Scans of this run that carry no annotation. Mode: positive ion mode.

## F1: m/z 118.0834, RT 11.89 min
74.9525(0.075) / 76.9351(0.154) / 82.9848(0.052) / 98.9859(0.084) / 118.0857(1.000)

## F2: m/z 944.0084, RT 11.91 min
338.0372(0.098) / 338.3458(0.069) / 405.2976(0.085) / 550.8966(0.069) / 692.3280(0.072) /
714.5745(0.111) / 753.7434(0.095) / 922.0202(0.121) / 941.4573(0.095) / 943.9970(1.000)

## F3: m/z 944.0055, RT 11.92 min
403.3515(0.144) / 442.7057(0.120) / 538.6444(0.071) / 594.7704(0.071) / 637.1924(0.082) /
662.2697(0.073) / 689.0334(0.092) / 736.6189(0.071) / 760.6776(0.079) / 943.9919(1.000)

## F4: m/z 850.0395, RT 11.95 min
319.9288(0.043) / 543.9604(0.046) / 563.9634(0.066) / 635.9718(0.043) / 675.9859(0.109) /
807.8132(0.043) / 808.0014(1.000) / 808.9454(0.057) / 809.0051(0.146) / 850.0498(0.469)

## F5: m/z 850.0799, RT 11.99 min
212.9164(0.039) / 243.9426(0.038) / 245.9368(0.044) / 319.9271(0.030) / 563.9676(0.067) /
609.6796(0.032) / 675.9845(0.051) / 693.9919(0.058) / 808.0002(1.000) / 808.9989(0.153)

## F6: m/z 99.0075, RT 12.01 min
78.0001(0.266) / 86.9845(0.161) / 87.0035(1.000) / 90.9467(0.147) / 96.0081(0.867) /
96.9583(0.126) / 97.0092(0.517)

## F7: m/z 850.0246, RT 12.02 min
245.9388(0.083) / 247.9386(0.056) / 335.9557(0.040) / 451.9530(0.064) / 563.9879(0.037) /
675.9806(0.121) / 807.8349(0.039) / 808.0007(1.000) / 809.0045(0.155) / 809.9997(0.044)

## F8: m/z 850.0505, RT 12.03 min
227.9202(0.071) / 431.9490(0.096) / 451.9540(0.101) / 563.9732(0.095) / 655.9904(0.092) /
675.9760(0.180) / 808.0017(1.000) / 808.9815(0.217) / 809.0140(0.215) / 850.0517(0.837)

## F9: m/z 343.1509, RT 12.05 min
105.0339(0.259) / 106.0350(0.074) / 150.9871(0.043) / 157.9786(0.057) / 163.0238(0.036) /
163.0743(1.000) / 164.0762(0.177) / 327.8104(0.036) / 341.1188(0.056) / 341.1549(0.046)

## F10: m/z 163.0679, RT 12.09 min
80.9456(0.179) / 99.0321(0.159) / 101.9657(0.146) / 105.0335(0.987) / 117.0514(0.192) /
117.9805(1.000) / 131.9702(0.152) / 139.9846(0.338) / 142.0305(0.192) / 142.9754(0.179)

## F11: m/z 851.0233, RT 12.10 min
175.9862(0.039) / 245.9383(0.036) / 337.1048(0.040) / 359.9453(0.042) / 523.9462(0.071) /
543.9565(0.046) / 675.9700(0.036) / 807.8329(0.051) / 807.9974(1.000) / 808.9993(0.209)

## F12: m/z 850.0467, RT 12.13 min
248.9157(0.072) / 431.9814(0.040) / 543.9583(0.077) / 563.9602(0.062) / 655.9837(0.112) /
675.9847(0.089) / 807.9983(1.000) / 809.0027(0.224) / 810.0072(0.044) / 850.0504(0.179)

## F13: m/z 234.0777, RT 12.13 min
105.0342(0.282) / 135.0948(0.437) / 145.0596(0.563) / 168.9398(0.409) / 180.9146(0.521) /
191.0200(0.310) / 193.9314(0.338) / 199.0552(0.380) / 211.9406(1.000) / 218.1375(0.352)

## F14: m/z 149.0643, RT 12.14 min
105.0341(1.000) / 106.0377(0.091) / 121.0303(0.072) / 126.9976(0.072) / 131.0087(0.061) /
131.9708(0.087) / 132.0019(0.095) / 135.1059(0.076)

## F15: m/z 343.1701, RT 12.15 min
105.0318(0.130) / 163.0754(1.000) / 164.0805(0.126) / 212.9845(0.043) / 214.9493(0.055) /
246.9920(0.041) / 283.0192(0.043) / 283.2477(0.041) / 287.9919(0.048) / 341.2632(0.063)

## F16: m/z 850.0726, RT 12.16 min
227.9270(0.042) / 287.9950(0.085) / 359.9382(0.044) / 543.9609(0.048) / 583.9847(0.050) /
675.9782(0.220) / 807.7296(0.053) / 807.8868(0.047) / 807.9977(1.000) / 809.0032(0.264)

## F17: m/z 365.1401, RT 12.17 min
176.9432(0.023) / 218.8968(0.024) / 243.0735(0.034) / 244.0206(0.029) / 266.0100(0.024) /
303.9059(0.039) / 323.2003(0.024) / 325.9322(0.036) / 362.9743(0.027) / 365.1359(1.000)

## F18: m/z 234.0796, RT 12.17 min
148.0042(0.386) / 188.9221(1.000) / 192.9818(0.289) / 206.9732(0.398) / 210.1206(0.410) /
211.9193(0.301) / 223.9449(0.398) / 225.9606(0.337) / 227.9295(0.349) / 234.0816(0.783)

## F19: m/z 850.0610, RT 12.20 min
175.9881(0.038) / 246.9198(0.046) / 320.9198(0.039) / 543.9600(0.048) / 583.9739(0.038) /
675.9845(0.061) / 807.9163(0.056) / 807.9997(1.000) / 808.9986(0.112) / 850.0506(0.449)

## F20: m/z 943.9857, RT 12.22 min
83.0462(0.067) / 196.8830(0.093) / 459.4482(0.065) / 466.4688(0.081) / 493.1163(0.090) /
697.9587(0.081) / 741.9778(0.073) / 788.6577(0.065) / 885.1641(0.067) / 943.9888(1.000)

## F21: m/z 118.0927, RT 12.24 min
89.0606(0.715) / 112.9604(1.000)

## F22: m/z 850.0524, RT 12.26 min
245.9328(0.056) / 247.9317(0.045) / 299.9283(0.073) / 319.9349(0.050) / 431.9493(0.045) /
675.9755(0.141) / 676.9719(0.043) / 808.0034(1.000) / 809.0101(0.128) / 850.0504(0.181)

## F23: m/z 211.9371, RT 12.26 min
84.9586(0.137) / 89.0598(0.103) / 105.0335(0.438) / 106.0391(0.082) / 125.9867(0.085) /
133.0855(0.088) / 149.0598(1.000) / 150.0608(0.128) / 153.0238(0.082) / 188.9211(0.201)

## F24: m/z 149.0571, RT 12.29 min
80.9449(0.015) / 80.9919(0.016) / 83.9745(0.014) / 99.9450(0.020) / 105.0313(0.199) /
106.9918(0.017) / 121.1036(0.020) / 134.0952(0.068) / 140.9565(0.020) / 149.0592(1.000)

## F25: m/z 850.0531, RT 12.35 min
245.9401(0.052) / 391.9408(0.034) / 543.9789(0.031) / 563.9865(0.040) / 675.9772(0.133) /
706.4764(0.034) / 724.7064(0.033) / 808.0009(1.000) / 809.0003(0.213) / 850.0464(0.210)

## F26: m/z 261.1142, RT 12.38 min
105.0415(1.000) / 178.9501(0.619) / 191.9093(0.762) / 192.0133(0.905) / 193.0054(0.548) /
199.1677(0.643) / 208.1448(0.666) / 218.8669(0.619) / 219.0500(0.595) / 234.9338(0.643)

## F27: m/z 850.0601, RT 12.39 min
235.9770(0.047) / 359.9494(0.039) / 471.9607(0.044) / 655.9791(0.055) / 675.9755(0.108) /
807.8625(0.053) / 807.9980(1.000) / 809.0145(0.263) / 810.0079(0.043) / 850.0477(0.439)

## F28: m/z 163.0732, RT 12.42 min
101.0566(0.059) / 105.0332(0.297) / 118.9393(0.085) / 122.0203(0.082) / 125.9604(0.079) /
127.9746(0.068) / 134.9491(0.074) / 151.9654(0.071) / 154.0151(0.079) / 163.0750(1.000)

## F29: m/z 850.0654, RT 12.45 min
172.0001(0.033) / 245.9312(0.045) / 451.9599(0.035) / 523.9541(0.035) / 563.9714(0.033) /
675.9824(0.089) / 677.9860(0.036) / 807.9072(0.036) / 808.0010(1.000) / 809.0084(0.197)

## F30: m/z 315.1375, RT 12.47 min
105.0323(0.103) / 149.0593(1.000) / 150.0639(0.128)

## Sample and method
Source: Homo sapiens
Acquired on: maXis
Study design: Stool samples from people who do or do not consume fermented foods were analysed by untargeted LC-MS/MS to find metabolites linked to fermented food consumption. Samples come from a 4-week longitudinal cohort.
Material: feces
Title: Danone fermentation study
